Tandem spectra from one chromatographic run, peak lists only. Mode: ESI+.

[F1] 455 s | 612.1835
221.0841 4
223.0839 3
266.9965 4
281.0508 4
283.0435 3
313.2787 6
314.2778 9
315.2798 4
338.2756 8
339.2785 6
355.0693 12
356.0704 9
357.0669 17
416.0332 3
576.5133 8
577.5161 19
579.1226 3
612.1808 100

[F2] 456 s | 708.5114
439.2041 4
495.2661 19
551.3283 25
607.3917 38
663.4547 80
708.5128 100

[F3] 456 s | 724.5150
495.2659 6
496.2702 10
551.3278 6
552.3329 18
607.3911 7
608.3956 29
663.4529 10
664.4580 100
724.5206 19

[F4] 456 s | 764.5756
60.0824 1
102.1275 34
184.0720 2
495.2668 1
551.3260 2
579.5356 3
607.3911 4
663.4538 12
665.4617 2
762.1346 2
764.5745 100

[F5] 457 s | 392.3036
71.0870 3
149.0234 100
150.0265 48
167.0336 14
168.0376 6
279.1607 4
280.1643 7

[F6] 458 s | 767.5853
102.1284 7
103.1318 4
369.2152 1
582.5535 1
663.4877 2
685.4368 26
707.4761 2
726.3693 1
767.5822 100

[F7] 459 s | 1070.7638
551.3322 3
607.3940 10
663.4561 100
680.4836 23
1070.7644 17

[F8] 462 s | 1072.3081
207.0247 1
281.0539 3
341.0181 4
355.0729 12
371.1014 13
415.0405 1
429.0872 8
445.1223 10
503.1109 3
519.1397 3
577.1138 1
664.4401 2
681.4730 1
815.2025 2
835.6526 1
1037.2382 2
1037.2780 8
1072.3118 100

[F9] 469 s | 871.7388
184.0733 14
766.6595 6
784.6657 3
812.5634 8
813.6874 100
871.7455 40

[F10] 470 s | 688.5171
89.0575 1
133.0848 4
177.1158 4
265.1675 3
309.1895 2
327.2849 2
339.2853 2
340.2946 3
369.3444 4
369.3810 2
389.3082 2
415.2558 4
503.3078 14
653.4529 2
653.5637 6
670.5790 2
671.5830 2
688.5201 100

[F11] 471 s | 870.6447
184.0748 1
641.6005 1
642.5911 5
687.5663 2
751.5792 2
753.5299 1
783.5587 1
783.6110 6
785.5931 2
793.6650 1
793.6915 1
794.6868 2
810.6518 4
811.5620 14
812.6162 20
835.6664 1
836.6777 1
870.6409 100

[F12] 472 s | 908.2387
207.0299 1
223.0629 1
266.9988 2
281.0511 5
297.0811 2
341.0188 6
355.0695 17
371.1010 18
415.0347 1
429.0894 9
445.1207 12
503.1023 1
519.1362 1
521.1180 1
809.6506 1
835.6555 1
905.3364 1
908.2396 100

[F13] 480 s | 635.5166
59.0635 16
102.1279 1
562.4136 3
617.6079 9
635.5151 100

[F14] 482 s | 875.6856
184.0752 6
529.3837 3
576.4829 3
577.5159 4
578.5425 2
602.5253 2
762.6005 2
783.6906 3
788.6118 21
801.6558 2
801.6718 3
817.6536 34
822.5184 2
823.6556 2
845.6421 2
857.6824 2
858.6310 5
875.6777 100

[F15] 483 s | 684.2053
147.0645 2
207.0311 3
221.0838 6
266.9983 3
281.0505 4
295.1043 1
341.0178 21
355.0695 13
400.9837 3
429.0888 32
489.0588 1
684.2034 100

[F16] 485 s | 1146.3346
281.0525 2
341.0166 3
355.0678 13
371.1028 10
415.0304 3
429.0927 7
445.1246 6
503.1101 5
519.1218 2
741.2048 2
823.6733 7
824.6891 2
835.6315 3
1086.5874 2
1111.2786 5
1111.3031 4
1111.3315 2
1146.3324 100

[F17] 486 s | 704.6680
59.0622 11
133.0884 1
149.1375 1
184.0723 3
185.0754 1
317.2124 1
335.2238 1
336.2256 2
369.3472 1
369.3621 1
370.3539 2
610.6067 1
628.6041 2
628.6297 1
687.5837 1
704.6656 100

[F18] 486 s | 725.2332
59.0625 18
335.1062 6
335.1288 30
335.1444 8
351.3575 6
351.3721 21
357.2038 28
359.2314 11
413.2697 29
643.5131 17
643.5365 15
665.4586 12
665.4858 19
725.2349 100

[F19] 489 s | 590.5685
59.0625 100
60.0665 9
60.0829 12
200.2369 9
264.2688 6

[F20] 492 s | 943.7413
413.2661 39
553.4597 12
842.6661 2
908.6993 2
943.7278 100

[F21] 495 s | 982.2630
223.0630 1
266.9972 2
281.0499 5
297.0816 2
341.0172 5
355.0702 15
371.1011 17
429.0887 9
445.1201 13
503.1061 2
519.1346 2
521.1153 1
837.6772 1
982.2571 100

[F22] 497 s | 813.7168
184.0729 15
264.2694 13
265.2717 8
615.6276 11
632.6321 7
633.6387 41
651.6465 6
795.6910 100

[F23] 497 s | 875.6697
184.0724 7
629.4910 1
630.4813 2
654.6204 1
778.6157 5
788.6165 6
816.5823 2
816.6089 2
816.7081 6
817.7092 43
834.6815 2
837.6839 12
844.6724 2
845.6665 10
875.6732 100

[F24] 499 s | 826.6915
184.0731 28
436.3418 4
575.5049 6
654.6192 9
767.6019 4
778.6100 23
815.7034 100
816.7042 3

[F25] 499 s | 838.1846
654.6179 70
655.6221 11
778.6100 100
779.6119 24
838.1830 25

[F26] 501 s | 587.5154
59.0621 27
398.3856 3
552.4897 1
552.5140 3
587.5162 100

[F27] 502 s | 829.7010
184.0729 17
556.4125 1
576.5046 1
638.6511 1
646.4864 1
688.6441 1
762.6410 1
769.5110 1
770.4824 1
778.5969 2
811.7066 1
812.6500 2
821.7047 5
829.7086 100

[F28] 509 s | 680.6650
369.3534 5
383.3152 5
439.2054 5
495.2678 18
551.3280 21
607.3945 29
663.4503 100
680.6633 31

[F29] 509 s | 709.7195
59.0601 1
88.1121 24
166.0910 2
264.2727 6
281.2204 3
313.2740 2
341.2272 8
369.3596 4
405.3276 1
429.3627 2
604.5840 1
604.6017 5
604.6202 10
608.3881 8
622.6035 2
632.6342 1
664.4609 5
709.7155 100

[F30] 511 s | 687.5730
161.1331 3
301.2174 4
319.2255 15
369.3522 71
533.4506 2
669.5607 3
687.5755 100

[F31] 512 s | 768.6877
59.0650 1
88.1121 15
184.0726 2
282.2747 1
310.3107 4
361.2754 2
370.3494 1
495.3961 1
523.4640 1
579.5308 3
627.5272 1
627.5472 1
651.6344 1
669.6589 1
751.5437 1
768.6852 100

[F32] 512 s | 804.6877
100.1124 5
184.0728 3
375.1816 1
413.2663 35
414.2704 34
531.4035 1
621.4841 2
745.4786 3
804.6837 100

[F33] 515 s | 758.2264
147.0659 2
184.0726 1
207.0307 1
221.0848 3
267.0002 1
281.0515 16
295.1045 1
326.9672 1
341.0171 8
355.0704 5
415.0377 5
429.0869 9
503.1088 12
741.1992 1
755.8065 1
758.2227 100

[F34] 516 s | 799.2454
59.0625 8
149.0228 5
184.0760 5
279.1540 2
280.1612 1
391.2839 11
392.2910 10
626.4939 1
739.5717 1
799.2483 100

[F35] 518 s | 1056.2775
223.0626 1
266.9989 1
281.0506 3
297.0837 1
341.0173 3
355.0719 11
371.1019 14
429.0881 6
445.1199 10
503.1086 1
519.1399 2
1056.2793 100

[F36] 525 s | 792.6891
88.1128 19
790.1490 1
792.6857 100

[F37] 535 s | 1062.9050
413.2665 10
672.6248 100
1045.8402 3
1062.8927 65

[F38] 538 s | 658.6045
165.0905 17
230.2475 100
262.2515 21
264.2690 12
280.2659 5
290.2820 4
311.0415 4
384.3277 5
385.3217 3
429.3751 3
440.3839 10
441.3851 10
593.3761 10
623.5951 5
640.6415 10
641.4471 4
647.4639 14

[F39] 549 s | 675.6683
360.3524 34
640.6282 100
658.6401 4
675.6654 10

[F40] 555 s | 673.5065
358.3388 13
369.3519 5
370.3572 12
371.3615 3
638.4578 6
638.6176 100
664.6557 4
673.5108 7

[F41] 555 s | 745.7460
59.0637 3
88.0774 2
88.1126 53
745.7417 100

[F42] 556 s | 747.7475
59.0625 48
88.1137 37
89.1156 14
90.1175 4
102.1258 37
184.0725 14
184.0812 6
185.0791 12
357.2050 5
369.3540 7
370.3573 16
396.3714 8
640.6226 7
680.6157 10
681.6271 59
687.6114 7
687.6380 31
747.7482 100

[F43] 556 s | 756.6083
184.0729 1
337.2411 13
369.3516 3
416.3111 1
483.3672 1
696.5849 24
697.4990 1
721.5991 1
756.6063 100

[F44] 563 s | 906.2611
147.0646 1
207.0325 1
221.0842 3
266.9976 1
281.0517 4
295.1042 1
341.0177 4
355.0705 11
369.1251 1
400.9862 1
415.0382 1
429.0897 17
489.0563 1
503.1055 2
651.1487 1
889.2387 1
906.2610 100

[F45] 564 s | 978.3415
88.1125 28
377.2636 8
791.5834 7
809.5822 7
893.5490 18
893.6774 48
893.7215 7
913.4973 10
916.1697 10
918.4529 13
918.5059 8
920.7088 21
920.7380 5
920.7701 8
925.5228 26
942.5317 7
943.5421 24
978.3387 100

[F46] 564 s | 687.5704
161.1317 2
301.2155 4
319.2270 22
369.3524 74
687.5665 100

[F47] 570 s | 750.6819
88.1130 39
491.4073 1
577.5118 2
715.5846 2
715.6265 3
748.1668 2
750.6730 100

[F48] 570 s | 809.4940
88.1122 5
184.0736 6
549.4916 4
550.4945 4
552.5075 2
577.5275 2
578.4980 2
578.5184 4
578.5443 2
604.5547 2
626.4992 2
626.5312 6
750.5156 2
750.5558 3
750.5814 3
792.6553 2
807.0194 5
809.4908 100

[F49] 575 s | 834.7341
88.1128 7
184.0725 22
523.4716 4
549.4910 4
561.4515 3
575.5038 45
577.5192 30
603.5416 3
651.5446 2
775.5256 3
817.7077 2
831.9531 1
834.7283 100

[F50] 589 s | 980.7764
291.2333 3
635.4987 8
655.4948 5
659.5024 2
897.6709 1
898.6982 13
963.7233 45
980.7686 100

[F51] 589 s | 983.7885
59.0623 3
88.1107 1
323.1963 1
636.5208 1
637.4550 1
898.7009 16
901.7098 5
901.7391 1
901.7971 1
923.6981 8
925.7153 6
939.7055 2
966.7390 4
983.7837 100

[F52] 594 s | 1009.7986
59.0622 3
647.5098 1
924.7123 15
927.7281 2
949.7202 13
950.6907 1
951.7263 9
965.7436 1
992.7662 1
1009.7960 100

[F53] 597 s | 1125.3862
88.1126 82
623.5162 100
695.5042 5
711.4910 16
899.6952 28
949.6977 77
949.7516 19
951.7203 17
951.7386 6
968.7469 17

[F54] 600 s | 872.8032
261.2214 5
262.2246 5
263.2341 3
572.4763 9
573.4846 35
574.4913 75
575.4966 99
576.5061 68
577.5102 66
597.4864 14
598.4913 54
599.4954 75
600.5085 26
601.5090 33
603.5261 4
837.7243 15
855.7365 100
869.9804 4

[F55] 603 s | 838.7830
88.1129 18
184.0761 2
521.2477 2
551.4957 6
556.4409 1
565.5082 4
579.5330 24
655.6208 3
761.5079 9
773.5173 3
773.5507 4
791.5410 3
791.5732 3
838.7813 100

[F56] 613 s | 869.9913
88.1146 12
184.0719 9
550.4902 8
565.5166 8
782.5539 100
782.5902 31
782.6130 27

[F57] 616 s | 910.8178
287.2357 7
299.2383 7
313.2733 8
327.2895 5
339.2899 11
563.5027 19
575.5029 6
577.5201 86
589.5202 100
591.5327 33
611.5034 49
613.5201 20
623.5046 28
625.5172 13
637.5194 51
651.5341 10
875.7548 5
893.7610 77

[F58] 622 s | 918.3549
612.8874 17
613.8920 99
614.8984 16
918.3519 100

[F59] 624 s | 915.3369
609.8696 9
610.8749 67
611.8817 70
612.8877 50
613.8942 23
614.8975 3
915.3359 100

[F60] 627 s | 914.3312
608.8601 4
609.8676 32
610.8750 37
611.8802 27
612.8863 16
613.8922 6
614.8958 1
914.3287 100

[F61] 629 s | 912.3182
269.2276 1
287.2379 1
579.5321 2
591.5347 13
607.8542 13
608.8642 17
609.8676 16
610.8702 15
611.5078 2
611.8815 6
612.8870 4
613.5223 2
613.8922 3
625.5115 3
627.5472 2
895.7811 5
905.7686 6
912.3156 100

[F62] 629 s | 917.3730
611.8829 8
612.8871 100
613.8931 55
614.8958 5

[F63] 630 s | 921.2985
88.1125 11
221.0819 1
369.1116 1
575.4996 1
577.5114 4
611.8725 1
612.8915 2
613.8983 3
614.8727 1
614.8994 5
614.9299 1
615.9011 11
616.9025 12
633.8549 1
640.5459 1
904.3786 1
917.9515 1
921.3038 100

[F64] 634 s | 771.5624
175.1426 2
343.1944 51
369.3543 14
370.3619 2
771.5565 100

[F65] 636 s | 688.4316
89.0597 11
133.0865 14
161.1321 9
175.1492 16
177.1118 17
221.1338 4
221.1412 7
239.1529 4
265.1700 9
369.3529 100
397.2393 3
415.2401 4
415.2544 11
503.3002 52
671.4732 8
671.4980 11
688.4279 9

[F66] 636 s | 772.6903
83.0870 1
100.1121 20
135.1205 2
148.1169 1
161.1318 2
175.1521 1
184.0750 3
215.1749 1
221.0852 1
343.1938 20
344.1964 13
369.3433 5
370.3530 6
675.5200 1
772.6981 100

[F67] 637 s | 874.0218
551.4832 10
551.5131 10
552.5095 16
574.4894 22
574.5281 13
575.5109 92
576.5130 100
576.5375 33
578.5268 31
591.5264 35
599.4919 18
600.4836 8
600.5081 87
602.5074 13
786.5972 67
838.7322 12
856.7402 98
856.7906 24

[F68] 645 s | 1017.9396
369.3509 34
649.5955 2
672.6081 2
737.7074 1
883.7795 2
935.8068 5
959.8018 4
1017.9369 100

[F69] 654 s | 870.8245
184.0741 1
523.4703 2
551.5222 1
565.5586 1
571.4816 1
575.5195 1
580.5366 3
580.5601 2
581.5404 15
582.5444 24
583.5455 16
597.5001 1
694.5773 1
782.5878 1
783.5688 5
810.6036 2
870.8172 100

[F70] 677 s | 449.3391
59.0620 100
88.1130 10
102.1257 16
337.2334 4
350.3361 4
350.3480 3
366.2169 16
379.9161 5
414.2846 11

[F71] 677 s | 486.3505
88.1136 100
102.1277 19
132.1370 6
399.2358 5
399.2569 8
469.3571 5
469.3892 7
469.4203 20

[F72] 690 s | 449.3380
59.0621 52
102.1272 4
362.2462 2
388.9961 2
449.3398 100

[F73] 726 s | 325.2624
84.0823 4
88.1125 100
127.0874 3
196.1467 3
208.1698 6
223.1072 7
238.1563 17
242.1864 12
264.9922 10
283.1682 5
308.2587 4
325.2638 76

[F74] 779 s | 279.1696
88.1125 12
98.9757 100
149.0229 48
158.9952 29
159.0324 83
201.0458 18
205.0856 5
219.0542 18
219.0904 23

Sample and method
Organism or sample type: Rattus norvegicus
Material: plasma
Method: RP LC-QTOF
Title: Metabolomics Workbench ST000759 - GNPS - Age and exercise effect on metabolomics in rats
